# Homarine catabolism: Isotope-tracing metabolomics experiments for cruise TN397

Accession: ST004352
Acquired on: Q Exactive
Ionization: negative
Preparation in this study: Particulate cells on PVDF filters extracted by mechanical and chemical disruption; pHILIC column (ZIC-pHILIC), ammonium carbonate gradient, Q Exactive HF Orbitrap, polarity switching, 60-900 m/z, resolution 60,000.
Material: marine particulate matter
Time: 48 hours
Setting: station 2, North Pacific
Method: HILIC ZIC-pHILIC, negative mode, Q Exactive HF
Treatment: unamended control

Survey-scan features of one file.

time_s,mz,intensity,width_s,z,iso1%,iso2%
99,385.246,5.7e4,6,-,-,-
100,145.086,1.3e5,7,-,-,-
100,173.118,1.2e5,6,-,-,-
100,155.070,6.5e4,13,-,-,-
100,61.043,5.6e4,8,-,-,-
100,211.912,5.4e4,6,-,-,-
100,210.059,2.0e5,29,-,-,-
100,98.966,2.0e5,49,-,-,-
100,334.178,1.3e5,12,-,-,-
100,185.027,1.2e5,6,-,-,-
100,61.037,7.8e4,20,-,-,-
100,329.124,6.1e4,8,-,-,-
101,316.167,8.4e4,10,-,-,-
102,112.984,2.3e5,5,-,-,-
102,89.042,1.2e5,7,-,-,-
102,215.092,1.1e5,7,-,-,-
102,127.075,6.1e4,18,-,-,-
102,115.003,5.2e4,20,-,-,-
103,300.182,3.2e5,8,-,-,-
103,300.193,2.5e5,15,-,-,-
103,179.034,2.0e5,7,-,-,-
103,227.092,1.3e5,12,-,-,-
103,99.044,6.7e4,43,-,-,-
103,112.014,6.4e4,22,-,-,-
104,61.001,4.8e5,17,-,-,-
104,214.080,9.9e4,42,-,-,-
104,401.241,9.8e4,12,-,-,-
104,364.188,9.4e4,18,-,-,-
104,61.006,6.2e4,7,-,-,-
105,330.204,1.7e5,14,-,-,-
105,371.230,1.3e5,11,-,-,-
105,125.060,9.6e4,6,-,-,-
105,61.027,9.2e4,20,-,-,-
105,187.133,6.1e4,10,-,-,-
105,212.017,5.4e4,16,-,-,-
106,124.051,5.9e5,48,-,-,-
106,255.087,4.2e5,7,1,13,-
106,65.997,3.3e5,21,-,-,-
106,135.067,2.4e5,39,-,-,-
106,117.019,9.3e4,10,-,-,-
106,146.054,9.0e4,32,-,-,-
106,196.010,7.7e4,5,-,-,-
106,195.102,7.1e4,13,-,-,-
106,80.024,6.9e4,25,-,-,-
106,126.030,5.1e4,6,-,-,-
106,152.034,5.0e4,10,-,-,-
107,119.049,7.1e4,17,-,-,-
107,108.044,5.1e4,33,-,-,-
108,76.987,4.5e5,20,-,-,-
108,224.985,2.4e5,6,-,-,-
108,199.007,1.4e5,5,-,-,-
108,199.097,7.6e4,14,-,-,-
108,279.084,6.9e4,5,-,-,-
108,223.097,6.7e4,13,-,-,-
108,211.073,5.8e4,22,-,-,-
108,289.130,5.7e4,15,-,-,-
108,170.046,5.3e4,11,-,-,-
108,189.089,5.2e4,9,-,-,-
109,137.023,2.9e5,6,-,-,-
109,179.038,1.6e5,5,-,-,-
109,183.102,1.4e5,14,-,-,-
109,367.213,1.3e5,19,-,-,-
109,174.022,7.1e4,5,-,-,-
109,211.912,6.0e4,21,-,-,-
109,111.044,5.2e4,31,-,-,-
110,180.033,1.6e5,5,-,-,-
110,107.049,1.2e5,10,-,-,-
110,154.086,1.2e5,101,-,-,-
110,160.083,8.9e4,8,-,-,-
110,153.055,5.7e4,6,-,-,-
110,109.941,5.6e4,70,-,-,-
110,117.020,5.2e4,15,-,-,-
111,247.112,2.2e5,9,-,-,-
111,61.027,1.3e5,5,-,-,-
111,221.154,6.6e4,25,-,-,-
112,93.033,5.1e5,27,-,-,-
112,136.051,5.1e5,7,-,-,-
112,163.039,1.9e5,6,-,-,-
112,357.215,1.3e5,16,-,-,-
112,110.043,1.1e5,22,-,-,-
112,305.124,1.0e5,8,-,-,-
112,142.050,6.2e4,7,-,-,-
112,85.003,5.6e4,16,-,-,-
112,83.043,5.4e4,15,-,-,-
113,171.011,5.3e5,6,-,-,-
113,215.140,2.9e5,8,1,21,-
113,205.159,1.7e5,72,-,-,-
113,80.916,7.9e4,26,-,-,-
113,143.035,7.8e4,9,-,-,-
113,318.149,7.6e4,13,-,-,-
113,178.061,5.7e4,7,-,-,-
113,391.199,5.3e4,10,-,-,-
113,164.034,2.4e5,6,-,-,-
113,138.019,1.7e5,13,-,-,-
113,120.044,8.7e4,5,-,-,-
113,165.091,6.1e4,12,-,-,-
114,98.955,2.9e5,7,-,-,-
114,219.052,1.5e5,6,-,-,-
114,149.082,8.4e4,26,-,-,-
114,150.030,8.4e4,10,-,-,-
114,170.996,7.1e4,10,-,-,-
114,249.178,5.7e4,14,-,-,-
114,176.057,5.6e4,7,-,-,-
114,159.102,5.6e4,10,-,-,-
114,147.055,5.4e4,12,-,-,-
114,129.030,5.1e4,18,-,-,-
115,131.070,3.2e5,6,-,-,-
115,327.135,9.3e4,12,-,-,-
115,134.054,5.5e4,17,-,-,-
115,91.039,5.4e4,25,-,-,-
116,401.158,1.3e5,8,-,-,-
116,213.043,7.7e4,4,-,-,-
117,139.003,7.9e4,5,-,-,-
117,112.050,7.1e4,14,-,-,-
117,215.118,7.0e4,12,-,-,-
118,142.099,1.1e5,6,-,-,-
118,113.060,1.1e5,7,-,-,-
118,139.075,5.3e4,8,-,-,-
119,61.001,4.8e5,9,-,-,-
119,157.086,1.9e5,7,-,-,-
119,61.027,1.2e5,15,-,-,-
119,196.028,1.0e5,5,-,-,-
119,155.071,8.2e4,14,-,-,-
119,141.018,6.9e4,5,-,-,-
120,173.118,3.2e5,6,-,-,-
120,227.140,3.0e5,11,-,-,-
120,293.151,2.9e5,13,1,20,-
120,109.065,1.4e5,5,-,-,-
120,245.103,1.4e5,14,-,-,-
120,286.177,1.1e5,23,-,-,-
120,183.067,1.1e5,35,-,-,-
120,203.093,1.0e5,19,-,-,-
120,181.086,6.7e4,7,-,-,-
120,127.039,6.5e4,17,-,-,-
120,139.937,6.1e4,54,-,-,-
121,316.188,1.0e5,20,-,-,-
121,199.073,7.7e4,30,-,-,-
121,127.075,5.7e4,10,-,-,-
121,189.089,5.5e4,10,-,-,-
121,302.151,5.4e4,6,-,-,-
122,96.969,3.8e5,47,-,-,-
123,136.051,5.2e5,17,-,-,-
123,387.225,8.5e4,21,-,-,-
123,157.011,8.0e4,14,-,-,-
123,115.039,6.0e5,5,-,-,-
123,144.068,1.1e5,7,-,-,-
123,61.004,8.7e4,13,-,-,-
124,265.120,1.4e5,8,-,-,-
124,213.089,1.2e5,22,-,-,-
124,188.057,7.6e4,30,-,-,-
124,117.019,7.4e4,7,-,-,-
125,61.017,6.1e5,8,-,-,-
125,175.002,6.9e4,5,-,-,-
125,248.766,6.6e4,12,-,-,-
125,428.252,5.9e4,13,-,-,-
126,199.061,1.7e5,15,-,-,-
126,247.119,8.7e4,7,-,-,-
127,193.108,2.2e5,7,-,-,-
127,162.902,1.5e5,5,-,-,-
127,272.162,1.3e5,17,-,-,-
127,105.055,9.5e4,7,-,-,-
127,110.071,6.4e4,9,-,-,-
128,235.109,3.5e5,10,1,14,-
128,180.015,3.4e5,5,-,-,-
128,132.048,3.4e5,5,-,-,-
128,202.073,1.2e5,13,-,-,-
128,261.135,6.8e4,8,-,-,-
128,473.283,6.0e4,21,-,-,-
129,90.009,6.2e5,4,-,-,-
129,122.035,5.8e5,5,-,-,-
129,157.051,5.3e5,27,-,-,-
129,119.024,2.2e5,5,-,-,-
129,117.020,2.1e5,6,-,-,-
129,146.035,2.1e5,9,-,-,-
129,160.051,1.9e5,4,-,-,-
129,216.089,1.7e5,5,-,-,-
129,174.078,1.6e5,26,-,-,-
129,108.039,1.5e5,37,-,-,-
129,164.046,1.5e5,9,-,-,-
129,188.093,1.4e5,5,-,-,-
129,200.094,1.3e5,12,-,-,-
129,122.071,1.3e5,10,-,-,-
129,187.073,1.2e5,5,-,-,-
129,201.077,1.1e5,7,-,-,-
129,147.030,1.1e5,11,-,-,-
129,115.029,1.1e5,6,-,-,-
129,123.019,1.0e5,16,-,-,-
129,213.089,9.6e4,12,-,-,-
129,143.035,8.7e4,8,-,-,-
129,230.105,8.5e4,17,-,-,-
129,176.057,8.4e4,14,-,-,-
129,150.030,8.2e4,13,-,-,-
129,228.089,7.8e4,26,-,-,-
129,121.059,7.1e4,36,-,-,-
129,126.030,6.8e4,14,-,-,-
129,243.100,6.0e4,7,-,-,-
130,169.086,1.2e5,6,-,-,-
130,241.073,1.0e5,14,-,-,-
130,245.097,9.3e4,6,-,-,-
130,458.262,6.9e4,12,-,-,-
130,170.996,5.5e4,11,-,-,-
131,241.119,1.4e5,8,-,-,-
132,97.065,1.1e5,8,-,-,-
132,197.082,5.7e4,9,-,-,-
132,283.119,1.4e5,9,-,-,-
132,128.083,1.4e5,9,-,-,-
132,158.081,1.4e5,8,-,-,-
133,141.055,9.8e4,7,-,-,-
133,131.070,7.4e4,12,-,-,-
134,93.000,5.2e5,5,-,-,-
134,74.990,3.8e5,5,-,-,-
134,92.020,3.2e5,5,-,-,-
134,302.172,2.4e5,10,-,-,-
134,93.018,2.1e5,5,-,-,-
134,213.124,2.0e5,5,-,-,-
134,373.209,1.5e5,10,-,-,-
134,343.199,1.2e5,13,-,-,-
134,61.037,1.1e5,18,-,-,-
134,414.236,8.3e4,13,-,-,-
134,116.933,6.4e4,16,-,-,-
134,152.985,5.9e4,5,-,-,-
135,76.987,4.5e5,6,-,-,-
135,150.001,3.5e5,5,-,-,-
135,61.003,3.0e5,4,-,-,-
135,190.054,2.4e5,5,-,-,-
135,173.045,1.9e5,8,-,-,-
135,104.024,1.6e5,6,-,-,-
135,191.093,1.0e5,14,-,-,-
135,191.057,9.8e4,7,-,-,-
135,61.036,9.6e4,36,-,-,-
135,61.027,9.4e4,21,-,-,-
135,444.247,9.4e4,6,-,-,-
135,196.062,7.8e4,34,-,-,-
135,189.017,7.2e4,4,-,-,-
135,248.766,5.1e4,9,-,-,-
136,265.129,5.0e5,4,-,-,-
136,279.135,3.3e5,5,-,-,-
136,159.102,2.5e5,4,-,-,-
136,265.120,2.3e5,4,-,-,-
136,263.649,1.1e5,10,-,-,-
136,218.068,8.9e4,4,-,-,-
136,124.990,8.7e4,4,-,-,-
137,61.017,4.8e5,6,-,-,-
137,117.055,4.0e5,4,-,-,-
137,221.068,2.9e5,5,-,-,-
137,221.093,2.7e5,6,-,-,-
137,187.061,2.6e5,13,-,-,-
137,292.131,2.3e5,5,-,-,-
137,99.044,2.2e5,5,-,-,-
137,157.086,2.1e5,4,-,-,-
137,111.008,2.0e5,4,-,-,-
137,313.072,1.7e5,4,-,-,-
137,208.110,1.6e5,6,-,-,-
137,127.003,1.3e5,5,-,-,-
137,400.220,1.0e5,5,-,-,-
137,112.039,8.7e4,7,-,-,-
137,111.044,8.4e4,5,-,-,-
137,125.060,8.3e4,6,-,-,-
137,239.140,8.0e4,161,-,-,-
137,256.641,7.7e4,4,-,-,-
137,127.039,7.1e4,6,-,-,-
137,151.039,7.0e4,5,-,-,-
137,157.011,7.0e4,11,-,-,-
137,108.045,5.9e4,31,-,-,-
137,167.071,5.3e4,7,-,-,-
138,289.093,4.9e5,5,-,-,-
138,219.081,4.4e5,5,-,-,-
138,251.104,4.1e5,4,-,-,-
138,146.045,4.0e5,4,-,-,-
138,288.157,4.0e5,5,-,-,-
138,99.008,3.3e5,4,-,-,-
138,329.183,2.1e5,4,-,-,-
138,267.146,1.9e5,4,-,-,-
138,114.019,1.9e5,8,-,-,-
138,359.194,1.7e5,5,-,-,-
138,101.023,1.5e5,5,-,-,-
138,227.104,1.4e5,5,-,-,-
138,430.230,1.3e5,4,-,-,-
138,221.122,1.3e5,3,-,-,-
138,318.167,1.2e5,4,-,-,-
138,113.023,1.1e5,6,-,-,-
138,131.060,1.1e5,7,-,-,-
138,143.034,1.0e5,5,-,-,-
138,235.120,9.9e4,10,-,-,-
138,278.115,9.7e4,11,-,-,-
138,273.098,8.9e4,4,-,-,-
138,314.172,8.8e4,6,-,-,-
138,214.114,7.3e4,4,-,-,-
138,407.194,7.1e4,8,-,-,-
138,149.082,6.6e4,15,-,-,-
138,199.073,5.9e4,15,-,-,-
138,179.057,5.8e4,7,-,-,-
139,249.091,9.8e4,5,-,-,-
140,315.168,6.5e4,7,-,-,-
140,345.178,5.2e4,4,-,-,-
142,143.070,1.6e5,16,-,-,-
142,93.045,1.4e5,13,-,-,-
142,137.035,2.1e5,10,-,-,-
142,134.046,1.1e5,26,-,-,-
142,114.067,6.5e4,6,-,-,-
143,169.097,2.1e5,63,-,-,-
144,128.034,7.1e4,58,-,-,-
145,90.970,6.4e4,16,-,-,-
146,122.035,4.2e5,23,-,-,-
146,100.003,7.5e4,19,-,-,-
146,213.089,7.2e4,7,-,-,-
146,139.061,5.9e4,14,-,-,-
146,85.003,5.2e4,12,-,-,-
147,187.073,5.1e4,11,-,-,-
149,154.998,9.2e4,7,-,-,-
150,91.039,5.8e4,28,-,-,-
151,214.081,9.9e4,26,-,-,-
153,68.024,7.4e4,23,-,-,-
153,155.035,5.2e4,9,-,-,-
153,96.044,5.3e4,13,-,-,-
154,244.130,1.3e5,29,-,-,-
154,227.202,5.4e4,8,-,-,-
155,249.178,7.4e4,10,-,-,-
156,87.019,8.1e4,36,-,-,-
157,61.002,2.4e5,4,-,-,-
157,61.027,8.8e4,22,-,-,-
157,93.019,6.3e4,14,-,-,-
157,74.993,5.8e4,32,-,-,-
158,337.906,6.6e4,5,-,-,-
158,136.947,5.2e4,11,-,-,-
159,116.933,8.6e4,16,-,-,-
160,122.035,4.3e5,6,-,-,-
160,116.024,3.0e5,15,-,-,-
160,117.019,9.9e4,4,-,-,-
160,146.046,9.1e4,14,-,-,-
160,131.043,8.9e4,10,-,-,-
160,248.766,8.8e4,10,-,-,-
160,105.982,8.6e4,8,-,-,-
160,134.059,8.6e4,25,-,-,-
160,169.051,7.7e4,23,-,-,-
160,146.054,7.7e4,13,-,-,-
160,143.035,7.4e4,22,-,-,-
160,117.045,6.7e4,40,-,-,-
160,199.073,6.4e4,9,-,-,-
160,154.061,6.4e4,8,-,-,-
160,61.969,6.0e4,6,-,-,-
160,211.912,6.0e4,14,-,-,-
160,249.183,5.8e4,10,-,-,-
160,189.089,5.5e4,20,-,-,-
160,311.169,5.5e4,14,-,-,-
161,171.102,5.9e4,15,-,-,-
162,114.935,1.5e5,20,-,-,-
163,118.040,4.5e5,4,-,-,-
163,155.035,7.2e4,8,-,-,-
163,243.100,7.2e4,7,-,-,-
163,149.082,6.5e4,12,-,-,-
163,101.034,6.3e4,57,-,-,-
164,122.035,3.5e5,7,-,-,-
164,198.078,1.7e5,11,-,-,-
165,119.035,6.6e4,21,-,-,-
165,96.984,5.0e4,17,-,-,-
166,61.002,1.7e5,4,-,-,-
166,127.039,6.0e4,22,-,-,-
167,126.952,8.1e4,13,-,-,-
168,176.082,6.0e4,16,-,-,-
169,115.039,3.1e5,38,-,-,-
169,199.073,5.0e4,12,-,-,-
170,196.062,6.6e4,17,-,-,-
171,133.991,1.1e5,15,-,-,-
171,68.024,6.7e4,11,-,-,-
171,78.918,6.7e4,13,-,-,-
171,228.069,5.8e4,37,-,-,-
171,103.029,5.4e4,6,-,-,-
172,76.987,4.0e5,7,-,-,-
173,90.009,4.3e5,14,-,-,-
173,94.003,1.5e5,6,-,-,-
173,119.016,1.4e5,16,-,-,-
173,135.030,1.3e5,25,-,-,-
173,117.019,1.0e5,11,-,-,-
173,112.051,8.9e4,11,-,-,-
173,155.035,8.7e4,38,-,-,-
173,150.030,7.7e4,25,-,-,-
173,147.030,7.2e4,25,-,-,-
173,91.039,6.9e4,24,-,-,-
173,99.055,5.6e4,21,-,-,-
173,137.071,5.2e4,8,-,-,-
173,191.057,5.0e4,10,-,-,-
175,219.081,1.0e5,17,-,-,-
176,102.055,2.3e5,254,-,-,-
176,61.036,1.1e5,37,-,-,-
177,87.044,4.2e5,8,-,-,-
177,129.055,1.2e5,39,-,-,-
178,248.766,8.2e4,11,-,-,-
178,211.912,5.4e4,7,-,-,-
179,61.969,5.0e4,6,-,-,-
180,249.178,6.1e4,8,-,-,-
181,304.079,9.4e4,33,-,-,-
181,212.236,5.8e4,9,-,-,-
182,241.083,1.3e5,33,-,-,-
183,213.089,6.7e4,5,-,-,-
184,87.044,5.4e5,7,-,-,-
185,124.051,5.0e5,6,-,-,-
185,160.070,5.0e4,5,-,-,-
186,222.970,5.4e4,5,-,-,-
187,176.057,5.9e4,30,-,-,-
